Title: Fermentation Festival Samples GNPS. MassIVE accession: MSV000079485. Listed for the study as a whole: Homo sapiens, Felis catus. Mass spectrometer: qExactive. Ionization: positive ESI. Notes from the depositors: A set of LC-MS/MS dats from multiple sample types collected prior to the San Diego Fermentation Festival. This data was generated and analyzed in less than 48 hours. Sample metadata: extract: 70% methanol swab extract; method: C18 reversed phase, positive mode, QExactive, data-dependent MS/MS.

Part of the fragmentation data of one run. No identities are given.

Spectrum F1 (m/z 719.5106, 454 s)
102.0677 10
109.1013 16
121.0648 16
124.0806 11
133.0859 100
135.0802 12
149.0954 27
177.1124 11
184.0729 10
189.1123 9
211.0931 12
227.1268 15
237.0009 11
264.9963 9
367.1379 10
435.2377 12
504.4243 9
531.3659 57

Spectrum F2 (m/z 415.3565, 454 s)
107.0856 2
109.1014 4
123.1167 3
135.1169 3
145.1011 2
147.1164 3
157.1010 3
159.1167 5
163.1113 2
163.1477 2
173.1323 2
175.1116 8
185.1320 2
253.1951 3
271.2049 3
379.3349 12
397.3457 22
415.3563 100

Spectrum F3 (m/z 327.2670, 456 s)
107.0858 57
109.1015 100
119.0855 37
121.1012 76
123.1170 26
133.1010 51
135.1169 28
147.1168 26
159.1168 31
161.1321 24
175.1480 45
187.1481 22
189.1636 24
201.1636 26
205.1585 44
241.1948 34
309.2573 28
327.2685 92

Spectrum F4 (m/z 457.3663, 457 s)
107.0858 13
109.1013 28
121.1015 23
123.1166 24
133.1008 14
135.1167 16
149.1321 13
159.1166 14
161.1323 19
189.1271 17
191.1793 15
201.1634 16
219.1743 28
247.1691 13
287.2368 45
301.2509 24
439.3593 32
457.3668 100

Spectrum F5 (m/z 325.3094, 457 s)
107.0857 69
109.1014 58
111.0806 50
111.1170 40
115.0755 48
121.1013 77
123.1169 36
125.0961 75
129.0908 34
135.1167 100
139.1116 74
149.1323 96
153.1273 74
163.1479 84
167.1428 47
177.1636 48
181.1584 30
191.1791 30

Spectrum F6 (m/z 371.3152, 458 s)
101.0600 56
111.0443 82
129.0546 100
147.0650 41

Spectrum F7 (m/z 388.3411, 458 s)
101.0600 38
111.0442 63
129.0546 100
147.0650 53

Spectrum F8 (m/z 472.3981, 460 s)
107.0859 5
109.1015 5
111.0807 100
113.0598 16
123.1171 5
125.0596 4
135.0804 6
153.0909 67

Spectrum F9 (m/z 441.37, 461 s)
107.0858 51
109.1014 100
121.1013 69
123.1168 55
133.1006 27
135.1165 67
147.1166 33
149.1324 45
161.1322 41
175.1477 25
177.1639 26
189.1635 30
201.1637 30
203.1788 27
205.1950 45
231.2106 50
405.3514 35
423.3637 70

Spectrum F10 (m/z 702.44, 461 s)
177.0184 8
189.1119 6
195.0285 5
203.1275 6
205.0123 9
221.0077 13
223.0234 55
227.1278 9
241.1430 6
249.0025 63
251.0167 8
267.0129 44
276.9980 4
295.0079 100
305.0648 4
313.0184 39
323.0749 12
411.2369 6

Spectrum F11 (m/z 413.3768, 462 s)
109.1013 23
121.1010 16
133.1011 21
135.1167 22
145.1011 20
147.1168 26
159.1166 72
161.1321 38
173.1323 34
175.1476 17
187.1480 17
199.1483 23
201.1641 15
213.1633 29
241.1949 17
255.2100 25
395.3661 100
413.3737 29

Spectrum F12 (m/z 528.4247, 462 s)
101.0600 26
109.1015 26
127.0390 26
129.0545 29
131.0855 12
135.1163 19
144.0654 62
145.1010 11
149.0964 25
162.0758 31
163.1115 28
167.1066 28
173.0960 12
191.1061 60
209.1172 100
275.1998 25
293.2105 41
528.4266 43

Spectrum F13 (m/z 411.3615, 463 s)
109.1014 15
133.1011 10
145.1010 10
147.1166 11
157.1010 31
159.1167 22
171.1167 11
175.1116 14
185.1324 11
197.1323 11
199.1479 16
211.1479 18
225.1634 11
229.1582 12
239.1788 11
253.1945 19
393.3511 96
411.3625 100

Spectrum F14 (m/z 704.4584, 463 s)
179.0338 4
207.0292 6
225.0391 25
251.0187 9
269.0283 8
297.0234 100
315.0340 28

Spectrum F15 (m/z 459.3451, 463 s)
109.0651 13
109.1013 15
121.1012 17
127.0754 6
133.1008 5
135.1168 22
149.1325 12
163.1479 17
169.0858 54
177.1636 17
275.2732 85
371.3291 24
389.3393 6
399.3221 5
413.3404 17
417.3353 100
431.3530 5
441.3366 27

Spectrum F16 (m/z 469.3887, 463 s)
101.0602 8
107.0858 22
109.1014 9
111.0803 30
121.1012 21
123.1170 9
125.0598 8
127.0752 52
133.1009 19
135.1166 70
139.0751 28
149.1324 16
153.1271 100
159.1170 16
167.1427 16
177.1273 42
195.1376 65
213.1480 50

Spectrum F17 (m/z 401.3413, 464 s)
107.0858 16
109.1013 16
111.1172 8
121.1013 26
123.1169 10
133.1011 9
135.1168 80
137.1322 6
149.1323 23
163.1479 29
177.1637 23
191.1788 7
205.1951 6
243.1737 7
273.2570 11
275.2729 100
383.3302 12
401.3408 60

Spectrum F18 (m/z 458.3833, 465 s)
109.1014 14
111.1171 7
113.0599 4
115.0755 9
123.1168 11
125.0597 100
137.1325 5
143.0701 67
281.2822 7
440.4098 6

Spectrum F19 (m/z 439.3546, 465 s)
107.0858 21
109.1014 39
111.1169 17
119.0857 15
121.1012 32
123.1170 29
133.1012 22
135.1166 19
137.1318 28
147.1169 20
149.1324 21
161.1321 18
163.1476 16
165.1269 19
189.1635 20
283.2411 15
421.3455 81
439.3570 100

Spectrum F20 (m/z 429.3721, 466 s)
107.0857 3
109.1014 5
123.1169 3
133.1011 3
135.1167 4
145.1009 3
147.1166 3
149.1323 3
157.1009 4
159.1165 5
163.1478 2
173.1322 3
175.1115 9
253.1944 3
271.2052 3
393.3509 12
411.3613 24
429.3721 100

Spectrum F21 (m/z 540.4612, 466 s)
110.0968 8
111.0807 5
120.0808 9
121.0650 10
126.0914 21
138.0913 100
139.0752 19
156.1018 73
174.1123 26
504.4415 5
522.4511 53
540.4633 31

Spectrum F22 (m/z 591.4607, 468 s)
107.0864 6
149.0958 5
235.1297 39
293.2070 5
321.2406 7
335.1807 13
335.2180 100
411.3614 56
573.4125 6

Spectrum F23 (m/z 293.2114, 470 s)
119.0857 4
137.0959 4
145.1011 4
149.0961 8
151.1115 100
159.1165 5
161.0961 4
163.1115 9
165.1277 6
177.1266 10
179.1425 6
223.1319 6
275.1995 8
293.2103 18

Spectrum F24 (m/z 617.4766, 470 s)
319.2237 59
320.2283 3
321.2378 9
335.2186 6
337.2344 10
412.3613 3
599.4622 8
617.4753 100

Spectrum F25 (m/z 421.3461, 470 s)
107.0858 4
109.1014 6
121.1013 9
133.1010 4
159.1165 7
173.1322 27
175.1479 13
191.1791 8
199.1480 7
217.1584 100
421.3465 7

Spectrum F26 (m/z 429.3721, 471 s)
107.0855 4
109.1014 5
111.1170 3
121.1013 4
123.1169 4
135.1169 5
145.1009 3
147.1165 4
149.1324 3
157.1009 5
159.1167 7
163.1120 3
175.1114 10
229.1584 3
253.1947 5
393.3508 14
411.3612 30
429.3720 100

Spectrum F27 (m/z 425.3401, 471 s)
107.0858 11
109.1014 18
121.0650 11
121.1013 10
123.1170 10
135.1168 10
137.1324 6
149.1323 8
159.0803 7
163.1483 7
171.0803 23
173.0958 6
177.1635 7
189.1635 8
191.1793 9
267.1743 7
407.3655 6
425.3392 100

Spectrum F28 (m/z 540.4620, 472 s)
108.0810 5
110.0968 11
111.0808 8
120.0809 13
121.0647 13
126.0914 25
138.0912 100
139.0752 22
156.1018 76
174.1123 35
504.4385 6
522.4510 58
540.4650 42

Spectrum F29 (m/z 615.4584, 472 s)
319.2238 100
383.3314 4
411.3635 5
427.3568 17
615.4604 80

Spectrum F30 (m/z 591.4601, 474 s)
195.0988 11
221.1157 2
235.1301 2
293.2082 3
307.1869 2
317.1721 2
317.2078 4
321.2401 5
335.2187 39
411.3620 10
445.3455 5
591.4601 100

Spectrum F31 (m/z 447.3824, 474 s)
109.1013 21
111.1167 11
119.0858 18
121.1010 22
123.1170 22
133.1008 16
135.1167 18
145.1011 25
147.1165 21
157.1010 21
159.1166 48
171.1167 17
173.1322 21
175.1116 19
185.1326 10
253.1944 19
393.3513 100
411.3616 52

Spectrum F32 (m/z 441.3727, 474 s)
107.0858 28
109.1014 55
121.1011 41
123.1168 30
133.1011 31
135.1166 25
147.1166 24
161.1320 32
191.1790 27
203.1791 72
205.1586 43
205.1947 24
217.1948 44
221.1896 43
231.2099 23
245.2258 25
423.3618 100
441.3708 24

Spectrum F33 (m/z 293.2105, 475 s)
107.0856 14
119.0857 13
121.1008 13
123.0806 16
125.0960 13
131.0854 14
145.1011 22
149.0960 31
151.1116 100
163.1116 62
165.1272 19
177.1269 23
179.1428 17
187.1114 13
205.1219 13
223.1325 55
275.2004 38
293.2104 52

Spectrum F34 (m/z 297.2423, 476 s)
107.0858 20
109.1015 50
119.0853 7
121.1015 29
123.1168 38
127.1118 14
133.1012 13
135.1164 37
149.1326 22
153.1272 15
155.1429 13
169.1221 100
173.1322 15
183.1380 43
233.2255 14
256.2629 15
261.2202 20
279.2325 25

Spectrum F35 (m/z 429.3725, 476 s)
107.0856 16
109.1014 26
123.1169 16
127.0754 30
133.1011 19
135.1168 16
145.1010 16
147.1167 18
149.1324 15
157.1011 30
159.1168 29
175.1115 24
211.1481 16
229.1585 15
253.1946 21
393.3510 83
411.3615 100
429.3717 68

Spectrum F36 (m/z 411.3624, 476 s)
109.1014 8
127.0753 8
133.1012 7
135.1168 7
145.1010 6
147.1164 5
157.1010 14
159.1166 14
171.1167 6
175.1116 5
177.1273 5
197.1324 6
199.1477 6
211.1479 7
229.1581 5
253.1947 7
393.3511 32
411.3615 100

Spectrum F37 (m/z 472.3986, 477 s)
109.1014 15
111.1171 8
115.0755 9
123.1169 9
125.0598 100
137.1325 5
143.0701 67
295.2990 5

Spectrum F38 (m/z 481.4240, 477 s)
105.0701 22
107.0854 32
109.1015 100
111.1170 41
119.0855 38
121.1012 30
123.1169 45
133.1007 49
135.1168 27
137.0958 20
147.1165 38
149.1324 25
151.1115 19
161.1323 28
163.1480 19
165.1273 23
175.1485 36
245.2262 25

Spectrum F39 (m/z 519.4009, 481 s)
235.1301 45
319.2238 90
519.4015 100

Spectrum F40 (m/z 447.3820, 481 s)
109.1012 25
121.1016 8
123.0804 8
123.1169 15
133.1007 8
135.1168 13
145.1010 17
147.1168 18
157.1006 27
159.1168 21
175.1116 17
185.1325 15
189.1274 15
253.1937 24
353.3194 15
393.3511 100
411.3611 79
429.3738 36

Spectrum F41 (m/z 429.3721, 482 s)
109.1014 32
111.1171 24
123.0804 23
133.1009 28
135.1166 24
145.1011 24
149.1324 22
157.1009 28
159.1164 33
171.1169 21
175.1116 52
217.1582 21
229.1584 28
271.2057 28
357.3159 25
393.3509 27
411.3613 100
429.3728 33

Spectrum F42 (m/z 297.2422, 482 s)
107.0858 44
109.1012 55
119.0854 13
121.1011 100
123.1171 29
127.1114 10
135.1166 78
137.1324 13
149.1322 35
153.1271 21
163.1472 10
167.1427 42
183.1380 34
233.2256 47
243.2114 11
256.2625 14
261.2220 36
279.2319 14

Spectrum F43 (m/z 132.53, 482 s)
100.0141 4
101.0110 6
115.9644 11
117.9596 100
118.9676 22

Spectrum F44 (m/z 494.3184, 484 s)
253.0419 36
309.1045 82
365.1670 100
421.2300 5

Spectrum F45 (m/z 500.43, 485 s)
111.0441 5
111.0806 100
113.0599 22
135.0804 12
153.0909 73

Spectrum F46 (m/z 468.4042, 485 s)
101.0601 7
107.0857 10
121.0649 14
121.1013 7
133.1013 12
135.1167 46
139.0752 4
149.1323 31
159.1167 31
177.1271 100
195.1377 34

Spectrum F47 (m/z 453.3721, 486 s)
109.1014 39
121.1013 13
123.1168 38
135.1167 13
137.1323 100
149.1323 14
173.1323 14
175.1479 19
179.1793 13
187.1478 16
201.1635 19
203.1792 33
213.1634 25
215.1790 29
241.1946 16
243.2103 32
255.2102 20
393.3507 55

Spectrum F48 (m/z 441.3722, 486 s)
107.0858 34
109.1014 71
119.0856 18
121.1012 68
123.1169 51
133.1011 30
135.1167 46
137.1324 40
147.1166 24
149.1324 30
161.1322 26
175.1478 22
231.2105 19
245.2260 36
257.2256 28
271.2415 32
303.2308 23
441.3718 100

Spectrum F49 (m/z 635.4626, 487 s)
211.0937 100
394.3541 8
412.3654 9
617.4534 95
635.4617 75

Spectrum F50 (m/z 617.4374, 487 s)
211.0923 1
221.1145 3
319.2239 21
321.2398 5
333.1665 13
335.2166 2
337.2346 5
393.3477 1
617.4360 100

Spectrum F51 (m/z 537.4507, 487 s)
281.2948 25
282.2787 100
299.3060 9

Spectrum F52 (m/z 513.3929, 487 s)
109.1013 6
119.0855 7
121.1012 7
133.1011 7
135.1166 6
147.1168 6
161.1324 6
163.1480 7
175.1474 7
177.1633 5
189.1636 44
191.1791 47
201.1635 9
203.1792 100
217.1951 6
263.2003 7
393.3514 10
453.3716 5

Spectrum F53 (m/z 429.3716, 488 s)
107.0857 6
109.1014 28
111.1170 8
121.1011 12
123.1167 11
133.1007 9
135.1173 8
147.1167 9
149.1322 9
159.1164 8
171.1158 7
175.1115 11
185.1319 7
189.1631 7
253.1958 9
393.3500 28
411.3600 41
429.3717 100

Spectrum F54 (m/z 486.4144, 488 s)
109.1014 15
111.1168 7
113.0600 4
115.0755 8
123.1171 8
125.0598 100
137.1324 5
143.0702 62
309.3158 5

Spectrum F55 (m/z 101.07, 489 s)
101.0713 100
101.0791 26
101.1076 5
101.1156 2

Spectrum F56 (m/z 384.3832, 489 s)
100.0761 56
107.0859 47
109.1013 49
111.0806 49
111.1171 100
114.0914 49
121.1013 56
123.1170 30
125.0960 31
128.1069 36
135.1167 71
139.1116 36
149.1324 50
153.1274 27
163.1476 26
177.1627 15
366.3716 57
384.3802 16

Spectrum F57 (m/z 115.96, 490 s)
115.9643 47
116.0710 15
116.1072 73
116.1435 100

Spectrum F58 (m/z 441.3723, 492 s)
107.0856 36
109.1013 72
119.0857 22
121.1012 69
123.1169 51
133.1009 38
135.1166 39
137.1324 45
147.1164 21
149.1323 36
161.1324 23
175.1476 33
231.2105 23
245.2258 37
257.2250 25
271.2410 27
303.2311 25
441.3722 100

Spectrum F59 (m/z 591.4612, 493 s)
109.1012 2
113.0593 3
113.0671 2
133.0859 4
151.1102 2
202.8768 2
225.2160 2
307.1864 3
317.1693 3
335.2182 23
337.2312 3
372.0004 2
411.3605 11
447.6564 2
573.4158 4
591.4587 100

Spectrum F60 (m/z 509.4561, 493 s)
105.0703 26
107.0857 37
109.1015 100
111.1170 60
119.0856 52
121.1012 59
123.1168 49
133.1010 60
135.1164 34
147.1167 56
149.1325 25
151.1111 36
161.1320 47
163.1478 30
165.1272 21
175.1481 40
189.1633 23
245.2260 43

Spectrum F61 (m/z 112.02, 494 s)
100.9569 100
104.9522 30
107.0126 16

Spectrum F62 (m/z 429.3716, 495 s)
109.1017 10
149.0959 5
163.1113 24
165.0908 100
175.1116 10
177.0909 8
185.1535 11
191.1062 16
205.1216 17
219.1382 4
393.3500 8
411.3628 17
429.3726 52

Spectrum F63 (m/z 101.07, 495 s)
100.0611 2
101.0348 4
101.0713 100
101.0792 22
101.1077 7
101.1154 3

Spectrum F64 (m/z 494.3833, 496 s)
105.0337 33
149.0596 6
163.0751 91
297.2782 100
309.1039 7
311.2935 6
365.1670 9

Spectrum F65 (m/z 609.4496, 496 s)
133.1012 5
145.1008 4
147.1164 5
159.1162 4
197.0781 100
211.0938 42
383.3309 25
395.3673 21

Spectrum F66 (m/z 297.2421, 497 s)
107.0858 14
109.1014 38
121.1013 22
123.1171 15
135.1170 24
137.1320 9
149.1330 5
153.1272 40
169.1223 11
169.1583 21
183.1378 100
243.2106 6
251.2370 22
256.2631 6
261.2215 4
279.2310 11

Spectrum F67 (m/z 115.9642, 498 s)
115.9643 17
116.0706 8
116.1073 32
116.1435 100

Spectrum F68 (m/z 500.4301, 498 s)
109.1014 16
111.1171 8
115.0756 8
123.1169 9
125.0598 100
137.1322 5
143.0702 66

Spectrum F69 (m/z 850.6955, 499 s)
109.1013 11
133.0859 14
245.2257 10
307.2628 100
324.2640 4

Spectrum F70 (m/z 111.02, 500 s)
102.9561 97
106.0151 100

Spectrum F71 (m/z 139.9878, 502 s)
116.9720 100
122.0714 15

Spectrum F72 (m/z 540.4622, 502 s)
101.0600 50
105.0703 18
107.0858 4
113.0599 48
119.0857 10
121.1013 4
125.0598 6
129.0547 26
131.0853 5
133.1011 74
147.1167 30
151.1116 24
157.1010 19
165.1268 20
175.1115 99
193.1221 100
211.1326 53

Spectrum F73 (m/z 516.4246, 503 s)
109.1014 41
127.1118 96
137.1322 7
155.1429 47
183.1747 19
271.1891 7
299.2212 75
327.2527 89
355.2837 100
383.2704 4
383.3149 86
436.1575 4

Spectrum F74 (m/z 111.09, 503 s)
102.9566 2
106.0149 1
111.0919 100
